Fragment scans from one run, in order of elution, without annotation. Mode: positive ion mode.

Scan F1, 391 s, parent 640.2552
<mz_array>640.249 638.268 417.096 308.090 622.232 282.064 418.111 296.097 414.108 623.222</mz_array>
<intensity_array>100 15 5 3 2 2 1 1 1 1</intensity_array>

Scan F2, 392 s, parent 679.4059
<mz_array>677.374 676.244 453.262 455.101 439.052 377.233 456.139 454.288 577.348 452.121</mz_array>
<intensity_array>100 60 56 32 30 29 29 25 23 19</intensity_array>

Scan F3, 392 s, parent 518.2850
<mz_array>300.153 301.143 419.247 100.034 102.090 283.130 275.117 293.070 292.131 284.124</mz_array>
<intensity_array>100 62 29 20 16 16 13 11 11 9</intensity_array>

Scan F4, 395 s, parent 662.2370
<mz_array>662.235 437.087 660.251 364.103 405.191 333.060 354.048 331.081 342.060 391.089</mz_array>
<intensity_array>100 9 7 5 5 5 5 4 4 4</intensity_array>

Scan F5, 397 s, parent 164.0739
<mz_array>95.030 120.043 122.056 96.038 91.044 164.071 135.075 92.047 118.047 121.036</mz_array>
<intensity_array>100 83 48 42 26 24 22 21 21 21</intensity_array>

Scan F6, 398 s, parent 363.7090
<mz_array>319.225 301.131 102.088 108.044 283.124 302.131 100.033 110.070 169.069 362.158</mz_array>
<intensity_array>100 66 42 41 38 20 16 15 15 15</intensity_array>

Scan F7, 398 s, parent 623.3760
<mz_array>623.370 620.384 509.150 377.131 305.138 438.044 397.033 511.106 301.029 399.121</mz_array>
<intensity_array>100 18 14 13 12 9 9 8 8 8</intensity_array>

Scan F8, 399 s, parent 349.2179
<mz_array>319.235 102.087 114.089 320.232 98.090 100.033 331.232 321.244 113.101 297.111</mz_array>
<intensity_array>100 29 22 18 13 9 5 4 3 3</intensity_array>

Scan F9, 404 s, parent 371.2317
<mz_array>369.163 91.047 328.117 102.086 264.098 307.080 94.058 311.144 114.085 301.138</mz_array>
<intensity_array>100 91 82 79 78 73 71 71 70 65</intensity_array>

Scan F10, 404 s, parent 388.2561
<mz_array>371.228 133.083 372.229 327.204 283.181 107.052 341.281 111.046 301.143 370.161</mz_array>
<intensity_array>100 30 27 14 14 9 9 8 7 7</intensity_array>

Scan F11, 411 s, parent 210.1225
<mz_array>91.047 151.077 119.050 107.047 95.045 115.050 108.067 152.081 120.059 92.052</mz_array>
<intensity_array>100 57 51 24 16 14 9 7 7 7</intensity_array>

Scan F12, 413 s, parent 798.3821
<mz_array>261.123 262.126 521.238 522.240 120.078 523.237 263.130 540.162</mz_array>
<intensity_array>100 30 28 17 4 4 4 2</intensity_array>

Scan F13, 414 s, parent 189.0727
<mz_array>116.045 89.031 90.036 144.043 128.052 146.065 134.052 91.055 117.051 103.045</mz_array>
<intensity_array>100 40 13 13 12 10 8 8 7 5</intensity_array>

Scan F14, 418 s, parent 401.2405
<mz_array>401.235 102.087 100.034 399.170 301.114 267.131 332.046 117.054 108.033 269.139</mz_array>
<intensity_array>100 35 17 11 10 9 9 8 8 7</intensity_array>

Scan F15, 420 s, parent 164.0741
<mz_array>95.030 120.043 96.034 121.048 94.023 108.039 146.060 91.045 92.046 117.056</mz_array>
<intensity_array>100 46 30 26 22 18 14 14 9 9</intensity_array>

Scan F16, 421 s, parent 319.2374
<mz_array>102.087 115.035 283.127 100.035 315.157 291.126 284.125 112.039 105.055 317.145</mz_array>
<intensity_array>100 99 30 29 26 19 10 10 9 9</intensity_array>

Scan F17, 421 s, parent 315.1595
<mz_array>102.090 283.115 115.039 100.032 315.159 297.091 116.027 284.104 313.171 270.137</mz_array>
<intensity_array>100 88 49 49 39 13 12 12 11 11</intensity_array>

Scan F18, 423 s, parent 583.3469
<mz_array>500.272 483.245 501.272 283.125 484.243 583.344 366.205 401.233 300.151 102.087</mz_array>
<intensity_array>100 38 26 11 9 7 7 6 6 5</intensity_array>

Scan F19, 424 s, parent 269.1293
<mz_array>269.130 267.124 101.053 115.045 91.050 252.123 142.067 110.052 126.057 112.058</mz_array>
<intensity_array>100 9 8 8 6 6 5 4 4 4</intensity_array>

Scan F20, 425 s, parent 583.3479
<mz_array>500.270 483.245 501.272 283.129 366.205 100.035 484.251 583.342 102.088 401.237</mz_array>
<intensity_array>100 36 27 12 10 8 8 7 6 6</intensity_array>

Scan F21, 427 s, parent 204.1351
<mz_array>136.061 119.033 137.052 148.060 109.045 92.018 116.042 97.024 122.091</mz_array>
<intensity_array>100 56 13 7 6 6 4 4 2</intensity_array>

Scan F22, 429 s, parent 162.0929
<mz_array>95.035 118.066 120.036 89.032 91.048 94.024 136.068 105.071 146.052 106.062</mz_array>
<intensity_array>100 55 55 41 28 28 24 23 19 12</intensity_array>

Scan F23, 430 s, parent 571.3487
<mz_array>571.343 371.227 100.033 300.130 102.087 372.220 553.334 385.246 298.118 554.325</mz_array>
<intensity_array>100 13 6 4 3 3 1 1 1 1</intensity_array>

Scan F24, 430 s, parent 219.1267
<mz_array>120.078 103.051 91.048 113.030 104.052 121.081 128.056 146.096 105.063 118.059</mz_array>
<intensity_array>100 70 11 11 8 8 6 4 4 4</intensity_array>

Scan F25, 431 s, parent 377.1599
<mz_array>377.158 345.131 346.131 216.089 120.074 317.135 102.086 313.098 375.137 301.138</mz_array>
<intensity_array>100 60 8 6 4 2 2 2 1 1</intensity_array>

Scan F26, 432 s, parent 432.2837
<mz_array>415.257 120.074 277.151 300.132 327.192 328.207 416.238 371.233 417.267 130.068</mz_array>
<intensity_array>100 25 22 20 15 10 9 8 8 7</intensity_array>

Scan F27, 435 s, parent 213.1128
<mz_array>115.052 140.048 116.052 141.056 195.096 167.070 113.035</mz_array>
<intensity_array>100 15 11 4 3 3 3</intensity_array>

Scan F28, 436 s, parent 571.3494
<mz_array>571.344 569.361 100.034 373.208 102.087 401.247 371.229 385.239 112.039 374.212</mz_array>
<intensity_array>100 91 18 16 13 13 12 5 4 3</intensity_array>

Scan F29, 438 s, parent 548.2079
<mz_array>530.248 333.045 261.121 312.132 288.091 122.069 531.244 532.247 291.252 289.113</mz_array>
<intensity_array>100 45 42 33 30 24 21 19 17 16</intensity_array>

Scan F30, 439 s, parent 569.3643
<mz_array>569.366 100.035 371.228 401.235 102.088 373.211 309.107 261.125 486.264 312.121</mz_array>
<intensity_array>100 15 11 9 7 6 5 5 5 4</intensity_array>

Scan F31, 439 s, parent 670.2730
<mz_array>670.265 654.267 668.254 261.112 652.284 456.237 411.154 280.100 410.656 317.092</mz_array>
<intensity_array>100 57 26 25 21 18 17 17 16 14</intensity_array>

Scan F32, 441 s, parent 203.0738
<mz_array>115.054 116.050 117.059 134.071 91.040 89.035 106.072 95.007 107.051 108.078</mz_array>
<intensity_array>100 92 75 59 40 34 34 32 28 28</intensity_array>

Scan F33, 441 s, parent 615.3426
<mz_array>615.335 597.318 401.248 598.330 397.208 599.326 102.088 100.038 402.235 283.121</mz_array>
<intensity_array>100 85 34 21 20 19 18 16 11 10</intensity_array>

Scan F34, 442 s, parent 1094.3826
<mz_array>852.279 483.092 834.265 853.269 592.155 610.183 315.043 593.145 484.111 835.260</mz_array>
<intensity_array>100 63 61 50 48 44 41 33 31 29</intensity_array>

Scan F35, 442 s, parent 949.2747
<mz_array>429.040 430.042 431.046 690.175 333.054 335.054 692.218 691.209 576.180 689.237</mz_array>
<intensity_array>100 70 70 62 56 50 46 45 33 28</intensity_array>

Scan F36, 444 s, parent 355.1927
<mz_array>309.183 319.164 337.173 310.183 320.179 307.164 114.085 110.064 336.143 353.160</mz_array>
<intensity_array>100 93 29 24 18 15 14 13 12 12</intensity_array>

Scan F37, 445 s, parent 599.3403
<mz_array>401.241 300.136 500.275 402.243 282.125 100.034 301.136 418.268 501.282 283.130</mz_array>
<intensity_array>100 92 43 28 23 22 20 15 14 13</intensity_array>

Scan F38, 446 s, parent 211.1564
<mz_array>114.088 98.051 115.054 138.126 154.072 97.060 125.068 127.079 109.075 110.060</mz_array>
<intensity_array>100 43 40 29 20 11 11 10 9 8</intensity_array>

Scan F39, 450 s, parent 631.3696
<mz_array>413.237 419.249 420.249 414.243 114.090 100.036 102.088 300.131 501.254 301.133</mz_array>
<intensity_array>100 96 23 21 18 10 7 6 5 4</intensity_array>

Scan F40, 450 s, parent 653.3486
<mz_array>653.345 637.256 612.370 553.323 338.095 294.077 311.067 295.101 453.234 636.237</mz_array>
<intensity_array>100 5 5 4 4 4 3 3 3 3</intensity_array>

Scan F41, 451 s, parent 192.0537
<mz_array>116.049 120.041 130.061 115.056 103.055 106.059 133.070 97.968 117.058 118.055</mz_array>
<intensity_array>100 77 72 61 60 46 46 42 40 40</intensity_array>

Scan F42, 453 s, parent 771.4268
<mz_array>771.418 419.249 553.297 631.363 420.253 98.092 632.364 413.230 554.295 114.081</mz_array>
<intensity_array>100 70 32 27 20 19 15 14 13 9</intensity_array>

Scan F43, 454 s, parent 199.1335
<mz_array>104.049 117.053 103.049 118.064 91.047 107.054 130.060 119.060 155.081 105.058</mz_array>
<intensity_array>100 91 73 72 65 28 25 18 15 13</intensity_array>

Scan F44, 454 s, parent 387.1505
<mz_array>313.093 274.112 102.088 285.099 314.104 254.131 331.223 256.097 273.105 98.091</mz_array>
<intensity_array>100 39 26 26 22 12 11 11 9 9</intensity_array>

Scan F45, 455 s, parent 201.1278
<mz_array>103.052 118.059 117.057 102.036 107.089 105.052 130.072 91.048 123.075 156.064</mz_array>
<intensity_array>100 92 46 37 34 34 32 28 26 24</intensity_array>

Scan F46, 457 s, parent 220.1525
<mz_array>135.090 107.053 98.056 136.093 108.060 120.061 133.074 121.072 94.071 119.056</mz_array>
<intensity_array>100 28 13 13 10 10 5 4 4 4</intensity_array>

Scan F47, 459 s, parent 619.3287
<mz_array>421.230 385.207 435.247 399.228 419.252 102.088 400.211 316.148 401.238 100.051</mz_array>
<intensity_array>100 76 47 32 29 29 28 27 22 19</intensity_array>

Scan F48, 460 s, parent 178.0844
<mz_array>117.054 104.044 121.008 116.051 115.046 148.016 130.057 118.060 89.028 132.055</mz_array>
<intensity_array>100 81 44 38 23 21 19 17 16 13</intensity_array>

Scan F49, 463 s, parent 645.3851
<mz_array>419.248 427.251 501.256 428.261 420.257 643.279 502.265 128.102 102.088 642.269</mz_array>
<intensity_array>100 71 37 19 15 14 11 9 8 8</intensity_array>

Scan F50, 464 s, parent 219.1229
<mz_array>130.063 103.050 131.065 104.055 102.041 128.048 117.056</mz_array>
<intensity_array>100 47 12 5 5 4 3</intensity_array>

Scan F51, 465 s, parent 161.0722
<mz_array>161.070 118.056 120.059 100.010 134.045 84.077 104.046 130.081 93.003</mz_array>
<intensity_array>100 40 34 25 25 23 21 20 6</intensity_array>

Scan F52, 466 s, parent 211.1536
<mz_array>98.054 138.126 114.088 154.073 155.154 183.154 109.081 153.063 127.084 211.152</mz_array>
<intensity_array>100 39 36 21 18 12 8 8 8 7</intensity_array>

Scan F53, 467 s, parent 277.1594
<mz_array>107.046 277.156 136.070 261.064 91.046 108.055 257.127 119.055 114.040 275.126</mz_array>
<intensity_array>100 43 25 16 13 11 9 9 7 6</intensity_array>

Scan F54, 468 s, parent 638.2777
<mz_array>638.270 621.270 622.276 636.280 295.074 603.254 417.157 293.064 623.262 296.082</mz_array>
<intensity_array>100 34 11 5 5 4 3 3 3 3</intensity_array>

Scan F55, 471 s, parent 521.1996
<mz_array>311.086 493.207 329.080 312.116 352.094 494.209 267.076 130.061 516.226 303.102</mz_array>
<intensity_array>100 80 78 38 28 27 25 18 18 15</intensity_array>

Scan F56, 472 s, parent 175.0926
<mz_array>130.064 103.050 102.046 131.065 104.051 117.056 128.051</mz_array>
<intensity_array>100 51 11 10 6 3 2</intensity_array>

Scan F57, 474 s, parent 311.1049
<mz_array>130.064 311.109 100.072 134.056 120.041 135.067 95.035 295.092 292.152 309.125</mz_array>
<intensity_array>100 68 45 34 24 24 20 15 12 12</intensity_array>

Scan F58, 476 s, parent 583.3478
<mz_array>500.274 501.268 100.036 483.248 385.248 401.240 283.127 102.086 366.194 301.135</mz_array>
<intensity_array>100 44 38 37 30 20 18 18 13 13</intensity_array>

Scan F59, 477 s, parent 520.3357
<mz_array>503.302 302.124 347.147 504.309 257.107 348.148 520.330 459.276 346.145 303.121</mz_array>
<intensity_array>100 39 38 27 23 17 14 13 11 11</intensity_array>

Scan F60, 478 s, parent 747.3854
<mz_array>601.352 747.385 602.356 745.396 744.394 401.243 671.362 102.085 283.125 584.345</mz_array>
<intensity_array>100 64 34 18 16 15 13 12 9 9</intensity_array>

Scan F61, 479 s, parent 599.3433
<mz_array>599.338 401.237 500.270 102.086 100.032 419.248 516.269 300.140 501.259 283.121</mz_array>
<intensity_array>100 62 28 27 24 24 23 22 21 20</intensity_array>

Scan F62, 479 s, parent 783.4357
<mz_array>617.336 618.364 419.252 601.372 639.294 420.242 565.302 405.224 365.183 767.425</mz_array>
<intensity_array>100 96 94 70 62 55 55 47 47 46</intensity_array>

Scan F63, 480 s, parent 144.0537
<mz_array>112.019 113.027 114.035 115.029 97.994 126.027 111.939 112.940</mz_array>
<intensity_array>100 60 21 14 13 11 4 4</intensity_array>

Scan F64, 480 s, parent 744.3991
<mz_array>744.395 601.359 401.234 584.367 526.259 283.118 671.367 102.085 419.249 100.038</mz_array>
<intensity_array>100 39 8 8 7 7 6 6 6 6</intensity_array>

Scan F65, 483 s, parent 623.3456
<mz_array>621.322 422.242 450.234 322.130 435.235 326.146 324.193 424.226 346.077 300.119</mz_array>
<intensity_array>100 86 61 60 40 29 27 26 24 22</intensity_array>

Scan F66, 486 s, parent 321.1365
<mz_array>130.061 275.110 303.127 319.148 147.085 283.147 120.046 279.097 148.033 264.104</mz_array>
<intensity_array>100 78 78 44 43 35 24 22 20 20</intensity_array>

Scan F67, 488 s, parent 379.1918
<mz_array>147.091 377.207 148.096 360.159 316.096 364.183 363.134 362.186 283.130 328.167</mz_array>
<intensity_array>100 18 14 9 8 8 8 7 7 7</intensity_array>

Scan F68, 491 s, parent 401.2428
<mz_array>274.111 301.148 102.078 341.212 267.038 103.060 269.122 314.112 283.124 335.243</mz_array>
<intensity_array>100 95 92 85 77 74 73 70 68 64</intensity_array>

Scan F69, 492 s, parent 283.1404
<mz_array>267.113 93.059 266.168 268.165 121.076 97.086 95.058 125.065 266.969 130.060</mz_array>
<intensity_array>100 11 9 9 8 8 8 7 7 7</intensity_array>

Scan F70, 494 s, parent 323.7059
<mz_array>102.089 130.061 300.169 119.112 114.085 98.054 290.089 322.154 100.041 118.059</mz_array>
<intensity_array>100 77 45 38 27 24 24 24 20 19</intensity_array>

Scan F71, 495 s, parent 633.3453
<mz_array>435.248 399.223 436.244 633.348 400.229 102.088 517.249 601.352 114.091 369.225</mz_array>
<intensity_array>100 77 19 18 16 13 11 10 9 8</intensity_array>

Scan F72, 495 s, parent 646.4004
<mz_array>601.355 602.355 102.087 603.358 401.238 100.033 328.160</mz_array>
<intensity_array>100 32 9 7 6 5 2</intensity_array>

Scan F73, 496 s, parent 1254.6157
<mz_array>654.267 655.269 656.270 637.266 652.272 601.350 657.273 619.245 653.280 638.258</mz_array>
<intensity_array>100 42 10 6 5 5 4 3 3 2</intensity_array>

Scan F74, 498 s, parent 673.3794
<mz_array>654.272 673.375 655.264 401.238 656.274 273.147 473.249 402.242 652.276 474.251</mz_array>
<intensity_array>100 63 43 31 9 7 7 6 5 5</intensity_array>

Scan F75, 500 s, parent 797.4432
<mz_array>797.441 419.250 631.370 579.311 98.090 420.248 114.089 632.372 413.237 580.315</mz_array>
<intensity_array>100 74 41 25 24 24 24 22 19 13</intensity_array>

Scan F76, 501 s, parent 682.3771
<mz_array>600.345 601.355 602.356 483.237 102.089 419.250 100.032 401.233 603.357 283.105</mz_array>
<intensity_array>100 69 25 11 11 11 9 7 6 5</intensity_array>

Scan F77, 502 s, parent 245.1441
<mz_array>120.078 103.050 98.051 154.075 121.081 104.057 125.069 112.025 91.049 102.043</mz_array>
<intensity_array>100 91 29 13 10 10 7 7 6 5</intensity_array>

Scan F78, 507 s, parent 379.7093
<mz_array>340.166 102.089 120.078 100.034 341.167 323.159 322.159 283.126 154.074 129.057</mz_array>
<intensity_array>100 40 35 31 24 23 19 12 12 11</intensity_array>

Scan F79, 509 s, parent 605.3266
<mz_array>602.358 605.324 603.360 402.242 102.086 401.245 403.248 100.035 103.092 422.236</mz_array>
<intensity_array>100 90 67 22 13 11 9 6 5 4</intensity_array>

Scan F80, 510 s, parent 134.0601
<mz_array>91.046 134.058 106.061 116.048 107.064 106.897</mz_array>
<intensity_array>100 78 52 28 25 11</intensity_array>

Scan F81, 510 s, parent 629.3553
<mz_array>629.348 401.238 387.218 402.254 500.282 429.231 102.085 483.255 312.105 443.251</mz_array>
<intensity_array>100 55 18 16 15 14 13 10 7 7</intensity_array>

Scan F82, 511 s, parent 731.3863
<mz_array>601.351 600.350 731.380 602.359 603.367 102.083 283.134 713.393 714.364 401.237</mz_array>
<intensity_array>100 51 34 27 13 9 8 6 6 6</intensity_array>

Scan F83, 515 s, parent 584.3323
<mz_array>501.256 301.139 502.259 401.241 366.205 283.129 483.242 102.087 500.272 166.091</mz_array>
<intensity_array>100 38 24 14 11 10 8 7 6 5</intensity_array>

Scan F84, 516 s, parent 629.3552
<mz_array>387.221 401.240 427.253 388.226 443.253 100.037 626.323 128.106 428.245 429.236</mz_array>
<intensity_array>100 53 47 28 22 17 14 11 11 10</intensity_array>

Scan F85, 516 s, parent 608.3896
<mz_array>591.349 592.356 606.320 284.134 323.108 397.237 322.129 312.124 605.338 306.143</mz_array>
<intensity_array>100 25 20 13 13 11 8 8 8 8</intensity_array>

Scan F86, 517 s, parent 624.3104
<mz_array>401.236 622.315 323.208 427.260 483.249 362.196 336.172 284.143 524.303 337.173</mz_array>
<intensity_array>100 85 64 59 50 41 37 31 28 28</intensity_array>

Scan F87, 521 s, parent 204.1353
<mz_array>115.053 117.057 103.048 118.084 136.061 91.058 128.065 119.030 92.044 116.046</mz_array>
<intensity_array>100 49 36 34 34 30 28 27 26 23</intensity_array>

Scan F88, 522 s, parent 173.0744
<mz_array>130.063 118.060 103.048 133.054 102.040 91.044 92.044 114.028 157.076 132.055</mz_array>
<intensity_array>100 39 30 18 17 16 15 13 13 12</intensity_array>

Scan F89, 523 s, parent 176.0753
<mz_array>130.064 103.050 118.062 131.068 102.042 91.048 104.054 117.053 119.064 128.044</mz_array>
<intensity_array>100 41 35 10 8 6 5 4 4 3</intensity_array>

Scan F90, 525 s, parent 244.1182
<mz_array>126.036 99.022 113.026 97.004 98.003 103.049 127.037 120.081 112.016 144.048</mz_array>
<intensity_array>100 44 15 14 12 8 6 6 5 4</intensity_array>

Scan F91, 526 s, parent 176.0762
<mz_array>130.064 103.050 118.062 131.066 102.041 117.056 91.047 119.065 158.061 104.051</mz_array>
<intensity_array>100 36 34 11 9 5 5 4 4 3</intensity_array>

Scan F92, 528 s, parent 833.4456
<mz_array>600.349 601.350 602.356 401.232 283.125 400.241 102.092 402.239 603.367 284.126</mz_array>
<intensity_array>100 73 21 8 5 5 4 4 3 3</intensity_array>

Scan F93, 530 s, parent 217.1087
<mz_array>130.064 118.061 103.050 100.035 157.078 131.065 91.048 119.065 104.056 117.056</mz_array>
<intensity_array>100 76 50 13 10 10 9 8 5 5</intensity_array>

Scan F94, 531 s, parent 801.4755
<mz_array>801.469 401.233 283.132 102.088 100.034 601.356 402.244 584.340 549.487 284.127</mz_array>
<intensity_array>100 17 16 15 8 8 8 5 5 5</intensity_array>

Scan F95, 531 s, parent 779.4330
<mz_array>779.429 401.239 379.195 613.359 114.088 402.250 98.095 380.207 614.361 102.084</mz_array>
<intensity_array>100 87 72 58 33 28 21 15 14 11</intensity_array>

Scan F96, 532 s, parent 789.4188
<mz_array>600.348 601.351 602.349 102.087 283.129 401.238 100.037 400.230</mz_array>
<intensity_array>100 51 11 5 3 3 3 2</intensity_array>

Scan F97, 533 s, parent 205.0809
<mz_array>97.024 99.039 127.037 109.024 103.034 121.076 107.060 118.060 117.057 151.082</mz_array>
<intensity_array>100 52 37 27 25 21 16 14 12 12</intensity_array>

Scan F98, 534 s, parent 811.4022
<mz_array>622.328 623.332 624.336 605.328 606.328 594.319 396.199 625.330 595.344 603.381</mz_array>
<intensity_array>100 80 17 14 14 4 3 3 3 3</intensity_array>

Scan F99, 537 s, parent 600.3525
<mz_array>401.241 102.090 386.150 100.037 402.244 136.058 419.248 387.150 301.138 306.142</mz_array>
<intensity_array>100 56 39 20 18 10 9 8 8 6</intensity_array>

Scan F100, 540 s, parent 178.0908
<mz_array>95.034 130.059 91.053 120.048 121.045 103.047 104.043 132.045 136.023 127.037</mz_array>
<intensity_array>100 69 66 65 49 48 48 35 33 31</intensity_array>

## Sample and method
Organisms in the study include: Salinispora, Pseudomonas stutzeri, Pseudomonas plecoglossicida, Bacillus velezensis
Mass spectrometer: micrOTOF-Q II
Preparation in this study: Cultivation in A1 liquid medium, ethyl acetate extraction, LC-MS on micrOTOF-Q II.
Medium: A1 liquid medium
Extract: ethyl acetate
Material: culture extract
Dataset: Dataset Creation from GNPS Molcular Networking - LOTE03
